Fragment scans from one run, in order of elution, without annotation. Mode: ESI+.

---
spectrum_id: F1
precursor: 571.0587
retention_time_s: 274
peak_list:
- [83.116, 2878]
- [186.164, 3037]
- [201.117, 3037]
- [215.113, 2878]
- [216.115, 3455]
- [217.131, 10000]
- [231.090, 3298]
- [246.128, 2878]
- [419.659, 3718]
- [421.274, 2878]
- [426.250, 3875]
- [436.024, 3508]
- [437.190, 6543]
- [470.248, 3142]
- [473.293, 3037]
- [497.251, 3508]
- [567.967, 3193]
- [569.310, 3613]

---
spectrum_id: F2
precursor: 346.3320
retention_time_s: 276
peak_list:
- [99.073, 3247]
- [102.086, 4609]
- [116.064, 3181]
- [125.023, 3635]
- [132.097, 2727]
- [146.113, 2922]
- [193.018, 4351]
- [228.911, 2986]
- [233.184, 10000]
- [234.158, 2986]
- [234.182, 3506]
- [252.268, 2338]
- [275.956, 3181]
- [277.028, 2402]
- [284.290, 5781]
- [285.296, 2922]
- [341.228, 3767]
- [346.332, 9155]

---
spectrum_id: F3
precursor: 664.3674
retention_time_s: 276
peak_list:
- [129.985, 5142]
- [142.115, 4500]
- [217.131, 9287]
- [251.173, 4714]
- [258.135, 4143]
- [282.907, 4285]
- [324.170, 5000]
- [380.893, 4570]
- [425.286, 4429]
- [429.106, 5288]
- [429.189, 4500]
- [437.190, 10000]
- [438.195, 4072]
- [448.751, 5356]
- [453.164, 4358]
- [484.780, 4714]
- [544.326, 4358]
- [627.311, 4072]

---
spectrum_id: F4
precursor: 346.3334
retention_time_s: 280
peak_list:
- [102.083, 2485]
- [109.098, 2544]
- [132.106, 3469]
- [146.068, 2717]
- [147.113, 3123]
- [157.091, 3643]
- [165.124, 3123]
- [182.120, 2717]
- [195.083, 2485]
- [210.883, 3352]
- [228.069, 2600]
- [229.010, 6646]
- [240.280, 2659]
- [284.292, 10000]
- [285.302, 3352]
- [288.124, 3179]
- [330.042, 2717]
- [346.335, 7285]

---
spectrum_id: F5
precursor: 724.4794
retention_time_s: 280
peak_list:
- [178.162, 863]
- [186.167, 931]
- [311.153, 1404]
- [312.167, 1049]
- [320.184, 880]
- [333.125, 1066]
- [381.191, 1032]
- [422.676, 880]
- [437.192, 10000]
- [438.200, 1810]
- [486.064, 897]
- [558.599, 897]
- [610.340, 897]
- [626.837, 897]
- [632.659, 863]
- [644.402, 1100]
- [686.935, 981]
- [693.997, 931]

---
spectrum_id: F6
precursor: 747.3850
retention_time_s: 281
peak_list:
- [201.123, 3594]
- [246.080, 4114]
- [334.201, 2812]
- [358.136, 2605]
- [437.195, 10000]
- [438.204, 9790]
- [439.195, 3281]
- [507.117, 2917]
- [515.273, 2812]
- [522.296, 2605]
- [568.579, 3386]
- [579.256, 4895]
- [590.581, 3645]
- [703.374, 2656]
- [714.923, 2917]
- [725.833, 2551]
- [727.662, 3542]
- [730.401, 2551]

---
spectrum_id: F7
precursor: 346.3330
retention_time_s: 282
peak_list:
- [121.081, 3149]
- [127.107, 3250]
- [145.055, 2749]
- [154.919, 2250]
- [160.973, 2400]
- [164.006, 2450]
- [178.995, 2350]
- [201.075, 2500]
- [240.264, 4099]
- [259.271, 1949]
- [262.240, 2300]
- [284.293, 10000]
- [285.291, 2150]
- [286.297, 2549]
- [301.024, 2000]
- [324.890, 2050]
- [327.168, 3201]
- [346.334, 5049]

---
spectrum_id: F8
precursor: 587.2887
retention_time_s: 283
peak_list:
- [120.072, 2159]
- [173.071, 10000]
- [233.069, 2273]
- [263.136, 2159]
- [279.128, 2462]
- [280.166, 2235]
- [281.179, 2046]
- [297.157, 2197]
- [321.121, 2122]
- [325.184, 2122]
- [360.123, 2084]
- [421.294, 2159]
- [427.261, 2386]
- [437.196, 4431]
- [438.200, 3408]
- [527.260, 2159]
- [537.307, 2349]
- [581.747, 2046]

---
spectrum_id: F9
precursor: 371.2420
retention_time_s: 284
peak_list:
- [61.003, 3777]
- [124.110, 3110]
- [135.075, 3110]
- [149.128, 2612]
- [161.127, 2778]
- [183.066, 3167]
- [189.151, 3279]
- [208.098, 2722]
- [208.957, 2444]
- [220.867, 2888]
- [234.054, 3057]
- [237.095, 2500]
- [253.081, 2556]
- [267.001, 2778]
- [300.086, 3223]
- [324.227, 3167]
- [329.194, 2834]
- [371.239, 10000]

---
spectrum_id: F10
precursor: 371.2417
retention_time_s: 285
peak_list:
- [144.081, 2744]
- [146.036, 2646]
- [154.932, 3823]
- [161.129, 3235]
- [161.994, 2402]
- [174.083, 3284]
- [185.955, 2793]
- [192.126, 2744]
- [237.212, 3137]
- [243.156, 2942]
- [245.105, 2402]
- [248.246, 2402]
- [251.962, 2402]
- [273.124, 3430]
- [285.977, 2893]
- [324.317, 2844]
- [325.209, 3284]
- [371.238, 10000]

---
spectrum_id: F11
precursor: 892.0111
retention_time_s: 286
peak_list:
- [201.080, 4636]
- [218.153, 4727]
- [219.092, 10000]
- [221.073, 5093]
- [326.898, 5000]
- [332.174, 5093]
- [363.278, 7090]
- [389.192, 4727]
- [429.093, 5093]
- [467.755, 4363]
- [516.280, 4456]
- [575.359, 4727]
- [603.341, 4182]
- [622.923, 4636]
- [756.728, 4727]
- [787.558, 6001]
- [819.015, 4182]
- [848.125, 5454]

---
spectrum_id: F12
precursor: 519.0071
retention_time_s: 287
peak_list:
- [184.070, 2634]
- [243.942, 2585]
- [301.045, 2537]
- [306.050, 2683]
- [337.102, 3269]
- [386.478, 2683]
- [432.268, 2976]
- [438.199, 2537]
- [442.477, 3074]
- [444.913, 3950]
- [451.489, 2585]
- [452.482, 2781]
- [480.989, 4292]
- [498.496, 10000]
- [504.982, 2683]
- [507.483, 4634]
- [507.997, 3513]
- [508.516, 2634]

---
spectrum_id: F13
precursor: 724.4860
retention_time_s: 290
peak_list:
- [87.090, 886]
- [212.106, 964]
- [243.128, 917]
- [256.125, 840]
- [311.154, 1338]
- [311.213, 964]
- [337.124, 964]
- [357.729, 933]
- [365.782, 1104]
- [370.194, 1089]
- [401.032, 902]
- [409.189, 995]
- [437.190, 10000]
- [438.194, 2893]
- [466.870, 995]
- [493.765, 886]
- [518.276, 1213]
- [609.337, 980]

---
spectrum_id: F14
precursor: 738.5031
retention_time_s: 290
peak_list:
- [120.074, 789]
- [136.069, 1411]
- [228.135, 728]
- [231.165, 956]
- [262.150, 789]
- [311.118, 850]
- [357.688, 834]
- [361.188, 774]
- [422.201, 834]
- [437.192, 10000]
- [437.833, 804]
- [438.194, 1821]
- [439.208, 895]
- [504.812, 880]
- [524.258, 1002]
- [669.361, 789]
- [735.329, 880]
- [735.637, 728]

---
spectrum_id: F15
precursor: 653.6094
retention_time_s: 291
peak_list:
- [132.096, 3711]
- [133.096, 3459]
- [217.131, 3584]
- [234.130, 3459]
- [241.102, 10000]
- [245.124, 4905]
- [261.146, 3774]
- [390.980, 3459]
- [426.188, 3647]
- [438.187, 4150]
- [462.242, 3523]
- [485.752, 3835]
- [522.610, 4087]
- [590.557, 3647]
- [597.973, 4150]
- [598.299, 3711]
- [614.821, 3835]
- [633.078, 4026]

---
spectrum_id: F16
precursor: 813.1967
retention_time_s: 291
peak_list:
- [119.073, 3376]
- [323.733, 3567]
- [344.119, 3694]
- [347.092, 2803]
- [358.192, 2292]
- [395.173, 2549]
- [396.338, 10000]
- [398.359, 2993]
- [437.195, 6880]
- [438.187, 2612]
- [469.245, 3630]
- [502.731, 2676]
- [615.349, 2612]
- [666.533, 2484]
- [707.871, 3757]
- [732.028, 2739]
- [754.245, 2484]
- [774.359, 2993]

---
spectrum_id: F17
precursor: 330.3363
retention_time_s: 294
peak_list:
- [106.081, 5645]
- [107.962, 3547]
- [123.073, 5483]
- [123.933, 3547]
- [136.080, 4597]
- [137.004, 4919]
- [148.189, 4678]
- [164.029, 4355]
- [182.069, 5405]
- [208.968, 3708]
- [214.918, 5083]
- [225.038, 5322]
- [229.077, 5161]
- [230.244, 4275]
- [271.981, 4678]
- [295.106, 3792]
- [312.319, 7256]
- [330.332, 10000]

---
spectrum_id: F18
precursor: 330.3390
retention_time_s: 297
peak_list:
- [106.083, 2115]
- [119.919, 1538]
- [158.115, 1577]
- [173.129, 2615]
- [177.118, 1654]
- [181.101, 1692]
- [228.075, 2269]
- [235.875, 1885]
- [248.945, 2153]
- [269.297, 1731]
- [288.060, 1615]
- [293.144, 2423]
- [295.181, 1769]
- [312.321, 2693]
- [313.199, 2153]
- [313.314, 1808]
- [314.874, 1962]
- [330.336, 10000]

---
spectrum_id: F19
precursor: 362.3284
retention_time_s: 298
peak_list:
- [122.954, 1288]
- [132.097, 1055]
- [146.111, 2737]
- [151.945, 930]
- [154.937, 966]
- [186.224, 1055]
- [209.017, 1127]
- [212.231, 1860]
- [227.027, 1145]
- [238.258, 948]
- [250.067, 948]
- [256.259, 4221]
- [300.286, 10000]
- [301.291, 1575]
- [302.296, 1145]
- [344.307, 1788]
- [357.251, 984]
- [362.328, 3076]

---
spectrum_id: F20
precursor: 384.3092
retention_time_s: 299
peak_list:
- [84.874, 8334]
- [94.130, 10000]
- [97.983, 6972]
- [120.072, 7577]
- [134.064, 6972]
- [138.910, 6211]
- [154.922, 6820]
- [173.134, 9394]
- [180.015, 7426]
- [191.047, 6666]
- [209.092, 8032]
- [220.953, 6514]
- [254.073, 6060]
- [270.909, 5908]
- [287.142, 5757]
- [295.096, 6820]
- [335.712, 8032]
- [364.386, 6820]

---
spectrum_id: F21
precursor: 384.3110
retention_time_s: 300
peak_list:
- [154.925, 1891]
- [186.120, 1635]
- [193.037, 1475]
- [195.094, 1506]
- [199.051, 1378]
- [251.075, 1699]
- [260.911, 1987]
- [263.178, 1794]
- [272.014, 1794]
- [273.134, 1666]
- [274.168, 2212]
- [287.331, 1378]
- [295.184, 1410]
- [298.881, 1794]
- [335.161, 2019]
- [339.217, 1603]
- [341.132, 1571]
- [384.306, 10000]

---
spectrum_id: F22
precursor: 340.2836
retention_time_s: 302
peak_list:
- [47.056, 3091]
- [107.081, 2546]
- [136.915, 9453]
- [141.012, 2546]
- [150.018, 2849]
- [153.013, 3940]
- [154.928, 3274]
- [210.224, 3213]
- [224.913, 2605]
- [240.227, 5273]
- [255.203, 2666]
- [259.153, 3274]
- [261.178, 2849]
- [286.277, 2788]
- [305.115, 3940]
- [315.280, 2910]
- [318.084, 2788]
- [340.280, 10000]

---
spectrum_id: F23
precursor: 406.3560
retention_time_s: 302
peak_list:
- [132.095, 5386]
- [135.026, 2966]
- [149.037, 3462]
- [149.094, 3352]
- [151.020, 3076]
- [169.038, 3186]
- [176.081, 3352]
- [198.123, 3022]
- [203.015, 2966]
- [237.105, 3076]
- [238.242, 3242]
- [248.142, 3516]
- [271.093, 3022]
- [300.286, 10000]
- [301.286, 3242]
- [344.311, 7310]
- [345.310, 8296]
- [374.097, 3186]

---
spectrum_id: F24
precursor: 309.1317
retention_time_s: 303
peak_list:
- [91.124, 4082]
- [121.007, 8979]
- [123.022, 5410]
- [136.080, 4795]
- [137.002, 6226]
- [138.004, 3877]
- [142.936, 9082]
- [143.077, 4795]
- [150.101, 4695]
- [152.994, 10000]
- [155.010, 4592]
- [171.017, 4592]
- [171.038, 4897]
- [172.002, 4592]
- [175.119, 6431]
- [201.109, 4082]
- [239.038, 5713]
- [253.106, 5918]

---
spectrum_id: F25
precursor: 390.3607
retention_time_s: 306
peak_list:
- [95.076, 2168]
- [110.064, 2301]
- [120.074, 1991]
- [131.052, 2301]
- [146.112, 2478]
- [149.018, 2389]
- [160.179, 1903]
- [174.974, 2832]
- [175.021, 2478]
- [225.006, 2610]
- [268.039, 2522]
- [284.290, 5220]
- [285.288, 1947]
- [328.317, 9204]
- [329.323, 3274]
- [338.221, 2744]
- [363.996, 2035]
- [390.355, 10000]

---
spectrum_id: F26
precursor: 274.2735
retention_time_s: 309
peak_list:
- [50.073, 3862]
- [106.082, 5645]
- [110.067, 4951]
- [110.966, 5347]
- [124.983, 6040]
- [135.070, 5347]
- [158.073, 5645]
- [177.163, 7031]
- [179.037, 4851]
- [190.157, 5742]
- [207.003, 5547]
- [212.260, 5942]
- [226.114, 4456]
- [232.929, 4158]
- [254.248, 10000]
- [256.260, 4456]
- [257.263, 6533]
- [274.270, 5347]

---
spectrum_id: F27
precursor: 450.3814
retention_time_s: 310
peak_list:
- [117.000, 3625]
- [135.105, 3938]
- [162.111, 4062]
- [180.071, 6187]
- [206.992, 3875]
- [230.926, 3501]
- [300.287, 10000]
- [301.293, 3438]
- [314.122, 3562]
- [331.128, 6436]
- [332.128, 6377]
- [342.206, 3813]
- [353.168, 3938]
- [388.341, 9126]
- [391.153, 3813]
- [394.078, 3625]
- [432.361, 3501]
- [450.378, 6875]

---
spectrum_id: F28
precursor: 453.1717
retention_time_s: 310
peak_list:
- [98.858, 2333]
- [132.088, 2125]
- [146.109, 2250]
- [165.024, 2125]
- [176.012, 2250]
- [180.980, 2583]
- [212.994, 2125]
- [215.064, 2876]
- [230.972, 2291]
- [240.243, 2125]
- [251.012, 2167]
- [287.149, 2084]
- [300.283, 10000]
- [301.295, 3042]
- [388.346, 3875]
- [389.341, 3999]
- [450.375, 5044]
- [451.386, 5332]

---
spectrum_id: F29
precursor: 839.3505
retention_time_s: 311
peak_list:
- [187.099, 2571]
- [218.135, 2571]
- [372.313, 2524]
- [387.933, 2761]
- [422.363, 3713]
- [425.129, 2952]
- [428.143, 2524]
- [437.198, 3523]
- [438.190, 4189]
- [453.050, 2810]
- [453.165, 10000]
- [454.168, 4094]
- [455.163, 3428]
- [456.182, 5288]
- [464.495, 2666]
- [585.304, 2856]
- [589.455, 2524]
- [671.344, 2905]

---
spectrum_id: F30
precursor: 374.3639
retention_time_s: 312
peak_list:
- [97.022, 2163]
- [112.077, 2128]
- [118.081, 2305]
- [127.080, 1986]
- [152.136, 2021]
- [186.996, 2057]
- [189.017, 3298]
- [199.109, 2695]
- [233.923, 2092]
- [241.122, 1951]
- [268.172, 1951]
- [284.311, 2411]
- [296.951, 1844]
- [310.028, 1951]
- [312.323, 10000]
- [354.362, 1880]
- [372.248, 1951]
- [374.362, 2659]

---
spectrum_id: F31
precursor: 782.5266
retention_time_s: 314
peak_list:
- [183.152, 1760]
- [194.997, 1860]
- [212.124, 2192]
- [239.229, 1628]
- [288.918, 1694]
- [298.176, 1694]
- [300.096, 2094]
- [306.991, 1760]
- [360.036, 1827]
- [368.312, 10000]
- [369.312, 3855]
- [371.285, 1661]
- [396.269, 1694]
- [437.188, 6211]
- [438.195, 4817]
- [521.610, 1860]
- [532.659, 1827]
- [721.930, 1827]

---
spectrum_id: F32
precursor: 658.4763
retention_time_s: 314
peak_list:
- [96.966, 2290]
- [99.071, 2430]
- [195.166, 2477]
- [241.101, 2196]
- [244.259, 10000]
- [245.102, 2336]
- [259.057, 2383]
- [310.185, 2664]
- [430.223, 2524]
- [433.767, 2242]
- [437.267, 2290]
- [438.193, 2383]
- [509.064, 2477]
- [524.864, 2571]
- [597.350, 2383]
- [601.486, 2664]
- [625.896, 3083]
- [656.264, 2242]

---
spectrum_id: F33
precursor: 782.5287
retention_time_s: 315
peak_list:
- [140.080, 1039]
- [184.144, 1059]
- [234.115, 978]
- [327.124, 1018]
- [368.309, 10000]
- [369.315, 1731]
- [370.308, 1649]
- [370.332, 1202]
- [425.129, 978]
- [437.038, 1018]
- [437.190, 7739]
- [438.190, 3279]
- [439.204, 1018]
- [454.164, 1018]
- [476.071, 978]
- [520.202, 1161]
- [559.521, 1283]
- [694.993, 1018]

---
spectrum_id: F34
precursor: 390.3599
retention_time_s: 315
peak_list:
- [124.984, 2810]
- [130.144, 2585]
- [132.094, 2642]
- [133.098, 2642]
- [149.018, 3596]
- [156.070, 2922]
- [158.962, 2810]
- [175.027, 2922]
- [186.914, 4270]
- [212.057, 2754]
- [240.267, 3091]
- [284.293, 5171]
- [294.146, 2866]
- [328.320, 10000]
- [329.321, 3428]
- [338.730, 3765]
- [351.204, 2922]
- [390.356, 7642]

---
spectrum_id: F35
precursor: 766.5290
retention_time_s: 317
peak_list:
- [154.076, 832]
- [159.102, 863]
- [171.108, 740]
- [279.956, 863]
- [311.122, 817]
- [317.251, 801]
- [329.190, 1002]
- [354.332, 801]
- [355.300, 1526]
- [357.346, 770]
- [415.986, 786]
- [437.101, 832]
- [437.191, 10000]
- [438.197, 2373]
- [452.190, 878]
- [453.168, 1941]
- [617.167, 786]
- [634.271, 724]

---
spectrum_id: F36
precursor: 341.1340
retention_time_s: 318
peak_list:
- [124.033, 2622]
- [135.036, 2568]
- [136.914, 7485]
- [136.943, 2788]
- [138.931, 2952]
- [138.950, 3442]
- [145.093, 2732]
- [153.050, 3389]
- [154.926, 10000]
- [155.926, 2295]
- [172.938, 4263]
- [190.952, 3333]
- [206.137, 3279]
- [225.045, 2458]
- [226.037, 2350]
- [243.163, 3826]
- [274.906, 3115]
- [339.235, 2240]

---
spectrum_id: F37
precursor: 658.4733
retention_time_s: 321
peak_list:
- [143.061, 997]
- [148.839, 809]
- [190.810, 620]
- [244.260, 10000]
- [245.259, 1119]
- [275.246, 701]
- [291.231, 741]
- [305.981, 849]
- [310.311, 714]
- [330.179, 701]
- [361.041, 809]
- [363.021, 728]
- [437.190, 2345]
- [438.074, 701]
- [438.190, 1011]
- [496.333, 687]
- [528.297, 795]
- [626.812, 741]

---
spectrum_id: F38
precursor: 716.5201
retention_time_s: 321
peak_list:
- [152.043, 2075]
- [202.112, 1973]
- [221.131, 1803]
- [264.067, 1803]
- [276.085, 2007]
- [282.278, 2347]
- [283.282, 1837]
- [302.302, 10000]
- [303.308, 4421]
- [304.306, 1938]
- [341.132, 1769]
- [350.694, 1904]
- [404.946, 2313]
- [434.662, 1837]
- [437.191, 4524]
- [438.193, 5815]
- [630.424, 1803]
- [664.567, 2109]

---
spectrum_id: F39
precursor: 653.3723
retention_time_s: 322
peak_list:
- [110.062, 1647]
- [173.155, 1647]
- [185.142, 1738]
- [224.233, 1890]
- [240.126, 1799]
- [241.100, 3079]
- [242.149, 1860]
- [244.258, 3049]
- [255.104, 1799]
- [311.121, 2195]
- [358.999, 1860]
- [379.717, 1981]
- [396.265, 1830]
- [399.265, 1769]
- [415.280, 1981]
- [416.218, 2805]
- [437.192, 10000]
- [438.190, 5059]

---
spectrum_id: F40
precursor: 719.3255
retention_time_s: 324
peak_list:
- [129.064, 860]
- [196.957, 892]
- [203.963, 939]
- [231.090, 860]
- [302.301, 10000]
- [303.062, 988]
- [303.302, 2817]
- [304.283, 2817]
- [307.158, 955]
- [320.860, 908]
- [320.950, 923]
- [343.156, 1083]
- [394.090, 1019]
- [437.188, 2277]
- [438.199, 1019]
- [516.705, 876]
- [537.626, 892]
- [719.316, 3057]

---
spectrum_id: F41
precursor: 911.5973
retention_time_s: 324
peak_list:
- [119.084, 1481]
- [158.957, 1312]
- [185.001, 1312]
- [201.120, 1732]
- [259.095, 1592]
- [334.161, 1648]
- [351.040, 1648]
- [412.023, 1481]
- [437.190, 10000]
- [438.192, 1927]
- [439.193, 1592]
- [449.369, 1648]
- [499.106, 1564]
- [499.162, 2710]
- [500.175, 2515]
- [599.268, 1368]
- [704.414, 1927]
- [728.397, 1396]

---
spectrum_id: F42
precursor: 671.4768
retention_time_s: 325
peak_list:
- [48.919, 2864]
- [118.062, 2512]
- [129.093, 3745]
- [136.064, 2776]
- [186.118, 4360]
- [233.078, 2996]
- [258.271, 10000]
- [357.722, 2335]
- [399.082, 2467]
- [404.270, 3171]
- [437.191, 6123]
- [438.190, 3040]
- [454.340, 2379]
- [472.164, 2335]
- [538.153, 3171]
- [566.419, 3701]
- [567.427, 4229]
- [671.471, 4141]

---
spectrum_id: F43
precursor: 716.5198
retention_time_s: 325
peak_list:
- [104.102, 792]
- [178.059, 855]
- [246.041, 767]
- [281.266, 1383]
- [282.292, 704]
- [298.183, 918]
- [302.303, 10000]
- [303.304, 2529]
- [304.271, 704]
- [397.177, 868]
- [436.955, 818]
- [437.188, 2881]
- [437.246, 679]
- [438.195, 1686]
- [487.169, 717]
- [551.111, 679]
- [594.344, 843]
- [660.374, 679]

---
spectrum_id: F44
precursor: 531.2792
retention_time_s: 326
peak_list:
- [61.936, 2218]
- [111.039, 1866]
- [119.080, 10000]
- [120.086, 1866]
- [136.080, 1971]
- [162.095, 2183]
- [167.075, 2253]
- [194.999, 1902]
- [198.967, 1971]
- [227.076, 2007]
- [238.135, 1902]
- [263.131, 2218]
- [294.945, 2042]
- [300.107, 1971]
- [311.131, 2500]
- [314.013, 2465]
- [331.058, 2253]
- [374.744, 2148]

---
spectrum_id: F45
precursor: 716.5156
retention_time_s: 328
peak_list:
- [102.058, 836]
- [160.105, 867]
- [181.937, 947]
- [231.135, 931]
- [239.245, 836]
- [257.011, 1088]
- [288.050, 1088]
- [297.706, 836]
- [302.302, 10000]
- [303.302, 4290]
- [405.210, 1167]
- [437.150, 851]
- [437.190, 3264]
- [438.194, 1656]
- [438.237, 899]
- [542.471, 931]
- [582.294, 915]
- [585.239, 883]

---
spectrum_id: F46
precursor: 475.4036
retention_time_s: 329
peak_list:
- [88.060, 5757]
- [119.080, 4395]
- [121.009, 8184]
- [137.002, 7422]
- [153.004, 5000]
- [155.011, 4243]
- [171.009, 10000]
- [210.989, 4092]
- [252.976, 4092]
- [268.087, 4016]
- [272.828, 4697]
- [292.147, 5908]
- [297.998, 4243]
- [313.153, 4167]
- [325.069, 4697]
- [344.093, 4546]
- [391.310, 4092]
- [415.219, 6514]

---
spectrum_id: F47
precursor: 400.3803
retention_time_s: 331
peak_list:
- [113.027, 4363]
- [120.085, 4294]
- [133.006, 3354]
- [135.022, 4363]
- [144.069, 4094]
- [149.040, 3691]
- [185.088, 3489]
- [216.095, 3623]
- [241.121, 4363]
- [270.903, 3557]
- [287.196, 3423]
- [320.328, 3757]
- [321.171, 3691]
- [322.099, 3557]
- [338.338, 10000]
- [339.338, 6577]
- [365.839, 4160]
- [398.357, 9932]

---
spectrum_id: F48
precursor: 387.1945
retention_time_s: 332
peak_list:
- [102.086, 912]
- [113.053, 1024]
- [115.046, 1024]
- [117.067, 992]
- [125.054, 1024]
- [132.093, 1008]
- [175.011, 10000]
- [176.014, 960]
- [214.218, 896]
- [231.078, 1840]
- [236.746, 1024]
- [275.067, 1936]
- [276.075, 1840]
- [284.291, 2527]
- [328.316, 2896]
- [331.134, 1904]
- [332.128, 2625]
- [338.243, 1040]

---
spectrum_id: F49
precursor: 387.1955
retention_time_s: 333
peak_list:
- [132.097, 2290]
- [146.109, 1158]
- [154.927, 2537]
- [163.978, 1182]
- [175.009, 6602]
- [176.018, 1970]
- [180.972, 1626]
- [199.051, 1453]
- [227.043, 1428]
- [228.234, 1527]
- [231.078, 1256]
- [239.140, 1379]
- [271.047, 2463]
- [271.129, 1650]
- [284.291, 1798]
- [327.931, 1602]
- [328.315, 10000]
- [335.993, 1305]

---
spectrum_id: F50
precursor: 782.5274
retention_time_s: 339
peak_list:
- [181.870, 271]
- [245.105, 254]
- [327.797, 232]
- [331.192, 258]
- [365.241, 227]
- [367.155, 236]
- [368.072, 240]
- [368.310, 10000]
- [369.314, 1863]
- [415.219, 240]
- [417.501, 258]
- [431.214, 258]
- [437.191, 2676]
- [438.191, 1233]
- [439.196, 472]
- [453.672, 254]
- [499.173, 262]
- [674.896, 236]

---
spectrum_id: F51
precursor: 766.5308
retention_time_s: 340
peak_list:
- [144.067, 438]
- [187.134, 406]
- [295.109, 399]
- [352.316, 1141]
- [354.326, 477]
- [389.883, 461]
- [419.035, 438]
- [436.094, 484]
- [437.079, 406]
- [437.190, 10000]
- [437.252, 430]
- [438.194, 3071]
- [438.945, 438]
- [439.196, 625]
- [447.052, 547]
- [480.077, 555]
- [495.726, 453]
- [641.425, 430]

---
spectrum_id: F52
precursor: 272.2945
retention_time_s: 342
peak_list:
- [102.965, 3101]
- [104.940, 2573]
- [111.073, 2749]
- [123.071, 2808]
- [133.059, 3333]
- [135.086, 3274]
- [136.996, 2690]
- [154.096, 3450]
- [158.184, 10000]
- [158.967, 2925]
- [171.114, 3333]
- [176.115, 3101]
- [176.932, 3274]
- [190.926, 2690]
- [198.037, 3391]
- [259.133, 3391]
- [270.310, 3042]
- [272.294, 3625]

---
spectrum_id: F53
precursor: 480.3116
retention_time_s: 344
peak_list:
- [91.046, 1528]
- [95.034, 1444]
- [95.076, 1694]
- [104.102, 1472]
- [163.143, 1472]
- [166.058, 1611]
- [184.069, 1722]
- [193.010, 1917]
- [236.927, 1583]
- [242.100, 1417]
- [261.088, 1500]
- [273.885, 1639]
- [311.126, 1528]
- [315.983, 1750]
- [339.285, 10000]
- [340.289, 4556]
- [369.241, 1444]
- [435.235, 2250]

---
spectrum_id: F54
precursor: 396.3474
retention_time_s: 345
peak_list:
- [104.100, 4753]
- [107.055, 4917]
- [129.096, 4753]
- [136.915, 4836]
- [140.903, 4016]
- [153.955, 4263]
- [172.935, 4016]
- [173.131, 4590]
- [182.066, 4180]
- [260.134, 4509]
- [296.286, 5981]
- [311.126, 5493]
- [312.326, 5737]
- [330.852, 4099]
- [336.317, 6313]
- [338.342, 10000]
- [391.078, 5737]
- [396.350, 9263]

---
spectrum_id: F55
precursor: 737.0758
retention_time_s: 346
peak_list:
- [135.086, 941]
- [243.133, 719]
- [320.241, 732]
- [323.103, 693]
- [338.320, 667]
- [419.173, 654]
- [422.160, 693]
- [437.192, 10000]
- [438.191, 2993]
- [439.188, 1281]
- [451.235, 680]
- [575.297, 706]
- [590.291, 693]
- [605.341, 758]
- [633.694, 863]
- [670.844, 732]
- [703.885, 797]
- [730.901, 680]

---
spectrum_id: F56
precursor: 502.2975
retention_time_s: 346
peak_list:
- [74.907, 4690]
- [95.076, 4346]
- [135.107, 4138]
- [166.086, 5103]
- [177.157, 7793]
- [186.134, 3931]
- [234.048, 4346]
- [240.962, 3794]
- [253.075, 3723]
- [257.260, 3862]
- [272.231, 3794]
- [282.271, 3794]
- [308.079, 3794]
- [363.297, 3723]
- [384.173, 5312]
- [412.871, 3723]
- [459.250, 10000]
- [475.333, 4070]

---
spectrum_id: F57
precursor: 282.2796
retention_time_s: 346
peak_list:
- [102.918, 3750]
- [116.049, 3604]
- [117.069, 3604]
- [130.020, 4780]
- [133.057, 3530]
- [149.038, 3677]
- [163.143, 3750]
- [173.121, 3457]
- [183.004, 4485]
- [189.039, 4485]
- [195.088, 4119]
- [202.044, 3823]
- [208.951, 3604]
- [212.837, 3970]
- [212.982, 3677]
- [224.121, 10000]
- [237.981, 4043]
- [239.125, 4927]

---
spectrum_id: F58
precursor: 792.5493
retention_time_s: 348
peak_list:
- [170.066, 748]
- [259.097, 1031]
- [293.948, 748]
- [324.126, 687]
- [340.160, 687]
- [358.181, 1141]
- [376.305, 699]
- [378.237, 908]
- [378.336, 1890]
- [379.345, 1766]
- [395.833, 736]
- [424.260, 798]
- [437.189, 10000]
- [438.192, 1375]
- [439.191, 981]
- [497.903, 810]
- [502.218, 760]
- [648.894, 786]

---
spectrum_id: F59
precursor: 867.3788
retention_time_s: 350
peak_list:
- [215.136, 701]
- [311.258, 831]
- [314.231, 728]
- [396.130, 831]
- [434.256, 792]
- [437.190, 2455]
- [438.196, 1312]
- [450.246, 740]
- [451.204, 974]
- [452.201, 1130]
- [453.165, 10000]
- [453.248, 779]
- [454.170, 1948]
- [454.283, 688]
- [455.163, 961]
- [456.783, 805]
- [600.256, 701]
- [820.456, 728]

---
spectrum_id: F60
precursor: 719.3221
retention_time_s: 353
peak_list:
- [284.311, 3174]
- [301.007, 3594]
- [302.301, 5747]
- [316.315, 3533]
- [362.270, 4131]
- [376.170, 4011]
- [417.049, 4192]
- [418.058, 3413]
- [420.180, 3474]
- [437.192, 10000]
- [438.196, 5029]
- [443.052, 3413]
- [585.239, 9463]
- [585.310, 4250]
- [585.948, 3293]
- [586.225, 5151]
- [603.248, 3354]
- [719.317, 7905]

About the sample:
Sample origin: Homo sapiens
MS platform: maXis
Material: sputum
Extract: ethyl acetate then methanol
Clinical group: cystic fibrosis
Project: Old Sputum Longitudinal
Keywords: CF sputum
Repository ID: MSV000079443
